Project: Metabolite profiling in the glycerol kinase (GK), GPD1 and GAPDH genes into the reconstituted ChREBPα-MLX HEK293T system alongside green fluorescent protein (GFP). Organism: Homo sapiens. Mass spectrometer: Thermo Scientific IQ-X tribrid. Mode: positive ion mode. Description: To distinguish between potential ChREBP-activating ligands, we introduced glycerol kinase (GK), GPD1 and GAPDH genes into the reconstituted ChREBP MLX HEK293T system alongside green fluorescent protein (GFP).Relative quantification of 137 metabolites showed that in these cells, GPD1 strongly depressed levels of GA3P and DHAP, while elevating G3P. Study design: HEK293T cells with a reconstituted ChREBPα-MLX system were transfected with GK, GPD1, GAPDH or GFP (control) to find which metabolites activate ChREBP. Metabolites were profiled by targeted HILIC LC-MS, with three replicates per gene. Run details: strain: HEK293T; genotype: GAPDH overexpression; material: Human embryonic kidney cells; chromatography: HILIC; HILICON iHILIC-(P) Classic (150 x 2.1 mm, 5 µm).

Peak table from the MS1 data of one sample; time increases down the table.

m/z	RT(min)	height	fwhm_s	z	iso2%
200.184	13.28	5.2e4	102	-	-
131.118	13.28	5.2e4	100	-	-
400.245	13.28	4.5e4	34	-	-
173.092	13.28	4.4e4	100	-	-
308.092	13.28	4.3e4	89	-	-
84.045	13.28	4.2e4	102	-	-
240.160	13.28	4.1e4	97	-	-
144.113	13.30	9.6e4	15	-	-
252.163	13.36	3.6e5	13	2	-
98.071	13.46	3.8e5	8	-	-
123.055	13.98	6.7e5	92	1	-
136.062	13.98	4.6e5	62	-	-
199.181	13.98	4.5e5	104	-	-
144.982	13.98	3.5e5	131	-	-
208.170	13.98	2.3e5	104	-	-
171.138	13.98	2.3e5	102	-	-
88.076	13.98	2.0e5	108	-	-
146.981	13.98	1.7e5	134	-	-
239.139	13.98	1.7e5	96	-	-
212.165	13.98	1.7e5	100	1	-
95.060	13.98	1.5e5	131	-	-
125.071	13.98	1.5e5	131	-	-
104.082	13.98	1.5e5	16	-	-
188.176	13.98	1.5e5	52	1	-
123.041	13.98	1.4e5	112	-	-
371.316	13.98	1.4e5	94	1	-
194.154	13.98	1.2e5	99	-	-
310.202	13.98	9.7e4	97	1	-
166.086	13.98	8.4e4	117	-	-
187.127	13.98	8.0e4	110	-	-
102.055	13.98	7.8e4	129	-	-
306.264	13.98	7.6e4	99	-	-
226.144	13.98	7.3e4	100	1	-
241.155	13.98	6.6e4	97	1	-
149.024	13.98	6.4e4	102	-	-
207.124	13.98	5.9e4	100	-	-
226.181	13.98	5.9e4	97	-	-
290.241	13.98	5.5e4	99	-	-
96.045	13.98	5.1e4	133	-	-
162.076	13.98	4.6e4	100	-	-
112.051	13.98	4.2e4	99	-	-
250.988	13.98	4.1e4	92	-	-
365.208	13.98	4.0e4	94	1	-
209.165	13.98	3.9e4	104	-	-
98.071	14.38	2.1e5	8	-	-
94.930	14.52	8.5e4	94	-	-
176.876	14.54	9.2e4	89	-	-
355.155	14.57	5.0e4	39	1	-
160.902	14.65	1.6e5	42	-	-
200.894	14.68	4.5e4	15	-	-
132.077	14.71	3.3e5	7	-	-
162.113	14.71	7.3e4	7	-	-
163.133	14.71	4.7e4	104	-	-
266.866	14.71	4.3e4	8	-	-
140.972	14.79	6.7e4	11	-	-
250.082	14.82	9.8e4	20	-	-
128.947	14.87	1.7e5	11	-	-
234.077	14.87	1.3e5	20	1	-
292.877	14.87	6.6e4	12	-	-
226.905	14.87	5.9e4	17	-	-
212.033	14.89	5.6e4	14	-	-
128.944	14.89	5.4e4	8	-	-
813.777	14.89	4.9e4	9	-	-
156.985	14.89	4.5e4	15	-	-
864.786	14.92	8.1e4	11	-	-
833.786	14.92	5.8e4	11	-	-
425.869	14.92	5.7e4	15	-	-
332.870	14.92	4.1e4	15	-	-
802.785	14.92	3.9e4	11	-	-
314.903	14.94	6.8e5	17	1	-
354.896	14.94	3.7e5	17	-	-
764.740	14.94	3.0e5	14	1	6
128.959	14.94	2.7e5	15	-	-
420.868	14.94	2.4e5	17	-	-
698.768	14.94	2.0e5	12	1	11
822.795	14.94	1.6e5	12	1	-
738.813	14.94	1.5e5	14	1	-
128.961	14.94	1.2e5	18	-	-
234.932	14.94	1.2e5	15	-	-
168.955	14.94	1.1e5	17	-	-
168.953	14.94	1.1e5	14	-	-
274.935	14.94	9.6e4	14	-	-
234.929	14.94	8.4e4	15	-	-
274.928	14.94	8.4e4	15	-	-
274.925	14.94	7.6e4	12	-	-
895.786	14.94	6.0e4	11	-	-
780.804	14.94	5.7e4	11	-	-
769.813	14.94	5.5e4	11	-	-
718.804	14.94	5.5e4	8	-	-
340.907	14.94	5.3e4	14	-	-
234.936	14.94	5.2e4	17	-	-
791.795	14.94	5.2e4	11	-	-
707.813	14.94	4.9e4	9	-	-
771.786	14.94	4.5e4	9	-	-
185.115	14.94	4.5e4	15	-	-
605.795	14.94	4.0e4	8	-	-
592.804	14.97	6.7e5	14	1	8
698.795	14.97	4.0e5	12	1	-
720.776	14.97	3.8e5	14	1	6
676.812	14.97	3.6e5	12	1	-
804.758	14.97	3.5e5	14	1	6
782.777	14.97	3.1e5	12	1	5
826.741	14.97	2.3e5	14	1	-
742.758	14.97	2.2e5	14	1	-
526.884	14.97	1.8e5	15	-	-
104.992	14.97	1.6e5	18	-	-
716.831	14.97	1.6e5	14	1	-
250.949	14.97	1.4e5	17	-	-
84.911	14.97	1.4e5	11	-	-
106.972	14.97	1.4e5	20	-	-
800.813	14.97	1.2e5	14	-	-
316.922	14.97	1.1e5	15	-	-
844.777	14.97	9.4e4	11	-	-
102.974	14.97	9.2e4	15	-	-
848.723	14.97	9.0e4	12	-	-
87.977	14.97	8.0e4	15	-	-
853.795	14.97	7.9e4	9	-	-
311.220	14.97	7.7e4	23	-	-
870.705	14.97	7.6e4	12	-	-
422.886	14.97	7.0e4	14	-	-
875.777	14.97	6.1e4	12	-	-
811.804	14.97	5.7e4	11	-	-
142.967	14.97	5.4e4	17	-	-
86.909	14.97	5.0e4	12	-	-
727.821	14.97	4.6e4	8	-	-
665.822	14.97	4.5e4	12	-	-
687.804	14.97	4.3e4	9	-	-
740.785	14.97	4.3e4	9	-	-
462.879	14.97	4.1e4	14	-	-
530.830	15.00	6.5e5	14	1	-
252.929	15.00	5.2e5	17	-	-
486.865	15.00	4.9e5	15	1	3
614.812	15.00	4.7e5	14	1	-
508.848	15.00	4.2e5	15	1	4
592.830	15.00	4.1e5	14	1	-
570.848	15.00	4.0e5	15	1	4
464.884	15.00	3.6e5	14	1	-
654.831	15.00	3.4e5	14	1	-
212.936	15.00	3.2e5	17	-	-
906.777	15.00	2.4e5	12	1	-
380.901	15.00	2.3e5	15	-	-
632.849	15.00	2.2e5	14	-	-
548.866	15.00	1.9e5	15	1	-
954.687	15.00	1.6e5	14	-	-
234.907	15.00	1.6e5	18	-	-
884.795	15.00	1.5e5	11	1	-
928.759	15.00	1.4e5	12	1	-
932.705	15.00	1.4e5	14	-	-
990.759	15.00	1.4e5	12	1	-
968.777	15.00	1.3e5	14	1	-
358.893	15.00	1.3e5	15	-	-
168.940	15.00	1.2e5	17	-	-
274.897	15.00	1.1e5	14	-	-
950.741	15.00	1.1e5	12	1	-
234.904	15.00	1.1e5	17	-	-
760.795	15.00	1.0e5	14	-	-
910.723	15.00	1.0e5	14	-	-
937.778	15.00	7.4e4	9	-	-
356.914	15.00	7.0e4	15	-	-
157.084	15.00	6.9e4	17	-	-
340.864	15.00	6.5e4	6	-	-
959.759	15.00	6.3e4	12	-	-
976.668	15.00	6.3e4	14	-	-
866.732	15.00	6.2e4	14	-	-
948.768	15.00	6.0e4	12	-	-
749.803	15.00	5.7e4	9	-	-
358.919	15.00	5.2e4	15	-	-
979.768	15.00	4.9e4	11	-	-
656.804	15.00	4.9e4	9	-	-
340.859	15.00	4.8e4	14	-	-
886.768	15.00	4.6e4	12	-	-
917.768	15.00	4.5e4	11	-	-
696.821	15.00	4.4e4	9	-	-
171.099	15.00	4.0e4	15	-	-
634.820	15.00	4.0e4	9	-	-
939.750	15.00	4.0e4	9	-	-
128.948	15.02	2.0e5	18	-	-
694.849	15.02	4.7e4	14	-	-
914.763	15.02	4.6e4	5	-	-
872.774	15.02	4.5e4	6	-	-
788.791	15.02	4.4e4	6	-	-
777.800	15.02	4.4e4	6	-	-
610.866	15.02	4.3e4	14	-	-
984.752	15.02	4.2e4	8	-	-
861.782	15.02	4.0e4	6	-	-
994.706	15.02	3.9e4	14	-	-
736.750	15.05	1.7e5	8	-	-
714.769	15.05	1.5e5	9	-	-
758.732	15.05	1.3e5	8	-	-
922.751	15.05	8.5e4	8	-	-
970.661	15.05	8.5e4	9	-	-
838.769	15.05	7.4e4	8	-	-
128.945	15.05	6.8e4	17	-	-
944.733	15.05	5.5e4	8	-	-
816.788	15.05	5.3e4	9	-	-
128.964	15.05	5.0e4	14	-	-
926.697	15.05	4.8e4	6	-	-
860.750	15.05	4.2e4	6	-	-
966.715	15.05	4.2e4	8	-	-
830.782	15.05	3.9e4	6	-	-
440.839	15.07	4.0e5	9	-	-
608.778	15.07	3.7e5	8	-	-
674.750	15.07	3.1e5	8	-	-
546.803	15.07	3.0e5	9	-	-
652.768	15.07	2.7e5	8	-	-
524.822	15.07	2.5e5	9	-	-
630.786	15.07	2.5e5	8	-	-
502.839	15.07	2.2e5	9	-	-
608.805	15.07	1.9e5	9	-	-
692.786	15.07	1.6e5	8	-	-
586.822	15.07	1.6e5	9	-	-
820.733	15.07	1.5e5	9	-	-
780.714	15.07	1.4e5	8	-	-
670.805	15.07	1.4e5	9	-	-
798.751	15.07	1.3e5	8	-	-
648.823	15.07	1.1e5	9	-	-
842.715	15.07	9.9e4	8	-	-
714.741	15.07	9.2e4	6	-	-
754.787	15.07	7.2e4	8	-	-
144.920	15.07	7.0e4	11	-	-
732.805	15.07	6.4e4	9	-	-
900.769	15.07	5.6e4	8	-	-
948.680	15.07	5.1e4	11	-	-
864.699	15.07	5.0e4	9	-	-
776.769	15.07	5.0e4	6	-	-
610.777	15.07	4.4e4	8	-	-
938.724	15.07	4.2e4	9	-	-
518.788	15.10	5.2e5	8	-	-
584.760	15.10	5.0e5	8	-	-
330.877	15.10	3.5e5	8	-	-
418.857	15.10	3.5e5	11	-	-
436.842	15.10	2.8e5	8	-	-
624.752	15.10	2.4e5	6	-	-
690.724	15.10	2.2e5	6	-	-
480.858	15.10	2.0e5	11	-	-
668.742	15.10	1.8e5	8	-	-
646.760	15.10	1.7e5	8	-	-
752.724	15.10	1.3e5	6	-	-
796.688	15.10	1.3e5	6	-	-
708.761	15.10	1.2e5	6	-	-
396.875	15.10	1.2e5	9	-	-
452.816	15.10	1.1e5	6	-	-
812.662	15.10	1.1e5	6	-	-
686.778	15.10	1.0e5	8	-	-
836.707	15.10	1.0e5	8	-	-
542.858	15.10	9.9e4	9	-	-
774.706	15.10	9.5e4	8	-	-
730.743	15.10	9.4e4	8	-	-
564.840	15.10	9.1e4	9	-	-
814.725	15.10	8.8e4	8	-	-
520.786	15.10	7.5e4	8	-	-
586.759	15.10	7.4e4	6	-	-
854.743	15.10	6.6e4	6	-	-
858.688	15.10	6.1e4	8	-	-
986.637	15.10	5.7e4	9	-	-
626.751	15.10	5.7e4	6	-	-
226.911	15.10	5.4e4	9	-	-
332.895	15.10	4.7e4	9	-	-
770.761	15.10	4.6e4	6	-	-
266.923	15.10	4.1e4	8	-	-
534.762	15.12	3.4e5	8	-	-
312.893	15.12	3.4e5	9	-	-
600.734	15.12	3.2e5	8	-	-
434.831	15.12	2.6e5	8	-	-
268.903	15.12	2.5e5	9	-	-
456.813	15.12	2.4e5	8	-	-
228.910	15.12	2.3e5	9	-	-
562.777	15.12	1.8e5	8	-	-
496.832	15.12	1.7e5	8	-	-
684.716	15.12	1.6e5	6	-	-
518.813	15.12	1.6e5	6	-	-
578.751	15.12	1.6e5	8	-	-
540.796	15.12	1.5e5	8	-	-
662.734	15.12	1.4e5	6	-	-
706.698	15.12	1.4e5	8	-	-
624.779	15.12	1.3e5	8	-	-
144.934	15.12	1.3e5	11	-	-
640.726	15.12	1.2e5	6	-	-
558.832	15.12	1.0e5	8	-	-
602.796	15.12	1.0e5	8	-	-
746.717	15.12	9.1e4	6	-	-
602.732	15.12	8.7e4	6	-	-
346.852	15.12	8.4e4	8	-	-
580.814	15.12	8.2e4	9	-	-
722.672	15.12	8.0e4	6	-	-
768.698	15.12	7.9e4	6	-	-
724.734	15.12	7.6e4	6	-	-
536.760	15.12	7.0e4	6	-	-
664.796	15.12	6.9e4	9	-	-
680.769	15.12	5.8e4	8	-	-
830.699	15.12	5.7e4	6	-	-
144.936	15.12	4.9e4	11	-	-
748.777	15.12	4.8e4	8	-	-
886.685	15.12	4.1e4	11	-	-
494.769	15.15	5.9e5	8	-	-
350.849	15.15	5.1e5	9	-	-
328.867	15.15	2.2e5	9	-	-
616.708	15.15	2.0e5	8	-	-
472.787	15.15	2.0e5	8	-	-
430.796	15.15	1.5e5	8	-	-
124.087	15.15	1.4e5	6	-	-
700.690	15.15	1.2e5	6	-	-
678.708	15.15	1.1e5	6	-	-
496.768	15.15	1.1e5	8	-	-
534.787	15.15	1.1e5	8	-	-
702.752	15.15	1.1e5	6	-	-
640.752	15.15	1.1e5	8	-	-
556.769	15.15	1.0e5	8	-	-
284.877	15.15	1.0e5	8	-	-
656.726	15.15	9.5e4	6	-	-
718.726	15.15	9.3e4	6	-	-
596.788	15.15	8.9e4	8	-	-
618.770	15.15	8.7e4	8	-	-
412.849	15.15	8.6e4	9	-	-
352.847	15.15	7.0e4	9	-	-
762.691	15.15	6.6e4	6	-	-
618.706	15.15	6.3e4	6	-	-
656.700	15.15	5.4e4	8	-	-
778.664	15.15	5.3e4	6	-	-
444.771	15.17	5.3e5	8	-	-
510.743	15.17	5.1e5	8	-	-
366.823	15.17	4.9e5	8	-	-
240.887	15.17	2.9e5	11	-	-
80.954	15.17	2.5e5	11	-	-
450.805	15.17	2.3e5	8	-	-
550.736	15.17	2.3e5	8	-	-
244.884	15.17	2.2e5	9	-	-
488.761	15.17	2.1e5	8	-	-
632.682	15.17	1.7e5	6	-	-
122.946	15.17	1.6e5	11	-	-
512.806	15.17	1.6e5	8	-	-
512.742	15.17	1.5e5	6	-	-
566.710	15.17	1.5e5	8	-	-
446.770	15.17	1.5e5	8	-	-
610.699	15.17	1.4e5	6	-	-
594.725	15.17	1.3e5	8	-	-
428.823	15.17	1.3e5	8	-	-
694.682	15.17	1.2e5	6	-	-
574.806	15.17	1.1e5	8	-	-
550.761	15.17	1.1e5	8	-	-
612.762	15.17	1.1e5	8	-	-
716.664	15.17	1.0e5	6	-	-
368.821	15.17	9.8e4	8	-	-
572.743	15.17	9.6e4	6	-	-
634.744	15.17	9.0e4	6	-	-
734.700	15.17	8.8e4	6	-	-
672.700	15.17	8.8e4	6	-	-
160.895	15.17	8.3e4	11	-	-
732.638	15.17	7.5e4	8	-	-
144.922	15.17	7.3e4	12	-	-
712.718	15.17	6.4e4	8	-	-
552.734	15.17	6.4e4	6	-	-
696.744	15.17	6.1e4	8	-	-
490.760	15.17	5.8e4	8	-	-
754.620	15.17	5.4e4	6	-	-
832.594	15.17	4.9e4	5	-	-
452.803	15.17	4.8e4	6	-	-
94.934	15.17	4.5e4	16	-	-
514.804	15.17	4.2e4	6	-	-
382.797	15.20	5.5e5	8	-	-
526.717	15.20	3.9e5	8	-	-
460.745	15.20	3.4e5	8	-	-
344.841	15.20	2.6e5	9	-	-
466.779	15.20	2.2e5	8	-	-
504.735	15.20	2.0e5	8	-	-
528.780	15.20	1.7e5	8	-	-
444.797	15.20	1.6e5	9	-	-
384.795	15.20	1.5e5	8	-	-
590.780	15.20	1.4e5	8	-	-
626.673	15.20	1.3e5	6	-	-
528.716	15.20	1.3e5	8	-	-
462.743	15.20	1.3e5	8	-	-
544.689	15.20	1.3e5	6	-	-
628.736	15.20	1.2e5	8	-	-
648.656	15.20	1.2e5	6	-	-
566.736	15.20	1.1e5	8	-	-
582.683	15.20	1.0e5	6	-	-
650.718	15.20	9.3e4	8	-	-
750.674	15.20	9.2e4	6	-	-
666.691	15.20	9.2e4	8	-	-
710.656	15.20	8.8e4	6	-	-
79.990	15.20	8.6e4	12	-	-
664.630	15.20	8.6e4	6	-	-
588.717	15.20	8.6e4	8	-	-
604.692	15.20	8.1e4	6	-	-
164.898	15.20	7.5e4	12	-	-
688.674	15.20	7.3e4	8	-	-
506.733	15.20	7.2e4	8	-	-
726.630	15.20	7.2e4	6	-	-
468.778	15.20	6.6e4	6	-	-
628.672	15.20	6.1e4	6	-	-
94.933	15.20	5.8e4	11	-	-
286.836	15.20	5.6e4	8	-	-
584.682	15.20	5.4e4	5	-	-
788.630	15.20	5.3e4	5	-	-
322.858	15.20	5.3e4	11	-	-
530.778	15.20	5.3e4	6	-	-
850.630	15.20	5.3e4	5	-	-
630.735	15.20	5.1e4	8	-	-
256.861	15.20	4.9e4	9	-	-
